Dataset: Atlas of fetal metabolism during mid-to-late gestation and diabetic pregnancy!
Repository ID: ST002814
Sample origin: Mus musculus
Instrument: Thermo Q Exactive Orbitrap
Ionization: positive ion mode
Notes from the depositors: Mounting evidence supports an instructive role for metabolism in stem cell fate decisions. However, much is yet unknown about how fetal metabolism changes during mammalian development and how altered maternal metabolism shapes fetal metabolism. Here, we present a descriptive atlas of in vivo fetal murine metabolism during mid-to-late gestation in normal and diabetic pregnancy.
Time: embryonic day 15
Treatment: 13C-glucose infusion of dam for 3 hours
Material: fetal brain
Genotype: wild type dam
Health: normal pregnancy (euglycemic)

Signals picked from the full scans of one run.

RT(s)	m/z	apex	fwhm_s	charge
649	278.0114	1.6e4	31	-
649	270.1804	9.8e3	110	-
649	218.1495	9.5e3	17	-
649	354.0059	8.6e3	14	-
649	280.0179	7.6e3	24	-
649	275.0431	5.7e3	17	-
653	212.1778	8.0e4	20	-
653	406.1445	5.4e4	17	-
653	284.1960	1.5e4	96	-
653	344.0124	1.1e4	27	-
653	251.0539	6.1e3	55	-
656	483.9907	9.6e4	27	1
656	341.0023	7.6e4	31	1
656	322.9918	2.8e4	31	-
656	505.9734	1.1e4	20	-
656	219.1336	1.0e4	31	-
656	384.9662	1.0e4	48	-
656	134.0810	9.5e3	123	-
656	240.9245	9.1e3	86	-
656	347.0225	8.9e3	24	-
656	171.1720	7.0e3	100	-
656	233.1492	6.7e3	14	-
660	328.0742	1.3e5	17	1
660	298.1866	6.3e4	31	1
660	344.0481	3.1e4	17	-
660	539.1622	2.1e4	14	-
660	243.1369	2.1e4	58	-
660	190.1567	2.1e4	17	-
660	505.9569	2.0e4	24	-
660	409.1556	1.7e4	14	-
660	158.9218	1.4e4	87	-
660	546.9855	1.4e4	21	-
660	522.9867	1.3e4	17	-
660	527.0327	1.1e4	14	-
660	221.1488	9.8e3	24	-
660	118.1202	8.5e3	78	-
663	306.0747	1.3e5	21	-
663	175.1439	6.5e4	24	-
663	250.0374	4.8e4	61	-
663	103.0869	2.0e4	31	-
663	263.0867	1.9e4	17	-
663	372.0342	1.6e4	21	-
663	328.0572	1.4e4	14	-
663	447.3455	7.0e3	62	-
663	253.1793	6.5e3	42	-
663	406.2215	5.9e3	45	-
667	465.0836	1.3e5	17	-
667	466.0869	9.4e4	17	1
667	486.0622	4.2e4	17	1
667	488.0686	1.8e4	17	-
667	402.2258	1.7e4	20	-
667	213.1203	1.5e4	24	-
667	251.0405	1.4e4	61	-
667	332.0528	1.1e4	117	-
667	189.1230	1.0e4	97	-
667	387.1386	9.6e3	28	-
667	260.0100	7.7e3	73	-
667	250.1796	7.7e3	110	-
667	157.0736	6.3e3	42	-
667	104.0744	5.8e3	28	-
670	212.0617	8.3e4	69	-
670	112.0871	6.9e4	244	-
670	424.1009	6.8e4	17	1
670	344.1839	4.0e4	21	-
670	399.1435	2.2e4	129	-
670	446.0831	1.2e4	17	-
670	119.0808	1.1e4	21	-
670	245.1490	6.9e3	80	-
670	146.1173	6.4e3	52	-
670	184.1330	6.1e3	62	-
670	249.1956	6.0e3	76	-
670	246.2423	5.7e3	24	-
670	140.0211	5.4e3	80	-
673	136.1070	4.7e4	28	-
673	155.0788	4.2e4	24	-
673	163.1074	3.5e4	31	-
673	133.1133	3.2e4	24	-
673	133.1373	3.1e4	28	-
673	134.0942	2.6e4	24	-
673	133.1023	2.2e4	28	-
673	133.0925	2.0e4	17	-
673	137.1103	1.5e4	24	-
673	177.0608	1.4e4	21	-
673	214.6462	1.3e4	24	-
673	70.0658	1.3e4	24	-
673	133.1038	8.6e3	24	-
673	116.0840	7.7e3	17	-
673	529.9692	6.9e3	31	-
673	151.0864	6.6e3	96	-
677	133.0810	2.1e4	28	-
677	218.9837	1.7e4	107	-
677	262.9063	1.2e4	80	-
677	171.0530	9.2e3	93	-
677	118.0517	8.0e3	52	-
677	410.0298	7.7e3	17	-
677	157.0857	6.8e3	69	-
677	185.9900	6.4e3	56	-
677	177.0864	6.3e3	17	-
677	415.2100	5.8e3	52	-
680	142.9479	9.5e4	90	-
680	220.9247	2.6e4	87	-
680	217.9496	1.8e4	87	-
680	235.1642	1.8e4	25	-
680	201.9725	1.4e4	87	-
680	242.9064	7.9e3	73	-
680	330.0722	6.7e3	59	-
680	300.8908	6.1e3	28	-
684	164.9298	3.7e4	87	-
684	277.0942	1.0e4	93	-
687	369.2486	1.8e5	31	1
687	100.1124	9.6e4	48	-
687	362.9841	3.0e4	28	-
687	239.9318	8.5e3	83	-
691	358.0288	4.4e4	21	-
691	203.0063	2.9e4	96	-
691	405.0084	2.0e4	21	-
691	223.9539	1.4e4	80	-
691	354.0349	1.0e4	83	-
691	422.0346	9.4e3	21	-
691	152.0704	6.6e3	38	-
691	232.1649	6.5e3	14	-
694	357.2485	1.8e5	28	1
694	598.0664	9.2e4	21	1
694	499.0786	4.2e4	21	-
694	603.0229	2.9e4	21	-
694	601.0762	1.7e4	14	-
694	604.0866	1.2e4	17	-
694	521.0607	1.2e4	14	-
694	291.0678	9.5e3	76	-
694	183.9744	6.7e3	45	-
694	104.0744	6.4e3	42	-
694	170.1285	6.3e3	48	-
694	220.1325	5.9e3	73	-
694	462.1451	5.4e3	45	-
698	161.1226	3.3e4	24	-
698	174.1598	1.3e4	25	-
698	161.0994	1.2e4	17	-
698	118.0521	9.4e3	28	-
698	161.1155	8.0e3	24	-
698	231.1434	5.8e3	39	-
698	113.0599	4.9e3	35	-
701	372.2152	1.6e5	24	1
701	523.9968	1.1e5	24	1
701	183.1101	8.8e4	24	-
701	144.1017	4.3e4	31	-
701	205.0922	3.9e4	20	-
701	162.1253	3.7e4	28	-
701	563.9761	2.8e4	28	-
701	545.9787	1.8e4	24	-
701	218.1495	1.7e4	24	-
701	281.0865	1.5e4	24	-
701	586.9925	1.4e4	28	-
701	116.1071	1.1e4	62	-
701	303.0684	1.0e4	20	-
701	585.9582	9.9e3	24	-
701	157.0282	8.2e3	96	-
701	258.1096	7.0e3	45	-
701	281.1276	6.9e3	20	-
701	192.1673	6.2e3	49	-
701	190.9570	5.9e3	56	-
705	179.1282	1.4e5	14	-
705	185.1282	6.5e4	38	-
705	243.1572	5.9e4	14	-
705	128.9535	5.5e4	80	-
705	161.1500	5.4e4	24	-
705	161.1348	3.9e4	24	-
705	562.9926	1.8e4	28	-
705	188.1390	1.7e4	21	-
705	163.0325	1.6e4	73	-
705	161.1555	1.5e4	24	-
705	205.1180	1.2e4	35	-
705	164.1278	1.2e4	59	-
705	223.0898	1.1e4	20	-
705	180.9036	1.0e4	80	-
705	581.0031	1.0e4	20	-
705	126.0220	1.0e4	42	-
705	254.1606	9.6e3	35	-
705	212.0330	9.5e3	59	-
705	375.9369	9.2e3	73	-
705	160.1330	8.5e3	66	-
705	96.9576	8.0e3	69	-
705	313.9825	7.8e3	56	-
705	545.9621	7.7e3	17	-
705	195.0648	7.7e3	104	-
705	187.0962	7.2e3	87	-
705	142.1224	7.1e3	35	-
705	136.9496	6.4e3	41	-
705	280.9831	6.0e3	56	-
705	193.9879	6.0e3	45	-
705	215.1635	5.6e3	56	-
705	106.9718	5.6e3	31	-
705	268.1900	5.4e3	59	-
705	331.0014	5.1e3	45	-
705	213.1320	5.0e3	32	-
708	161.1838	3.7e4	24	-
708	161.1213	3.6e4	31	-
708	161.1355	3.6e4	31	-
708	161.1423	9.8e3	24	-
708	186.9117	7.0e3	56	-
708	113.0711	6.2e3	35	-
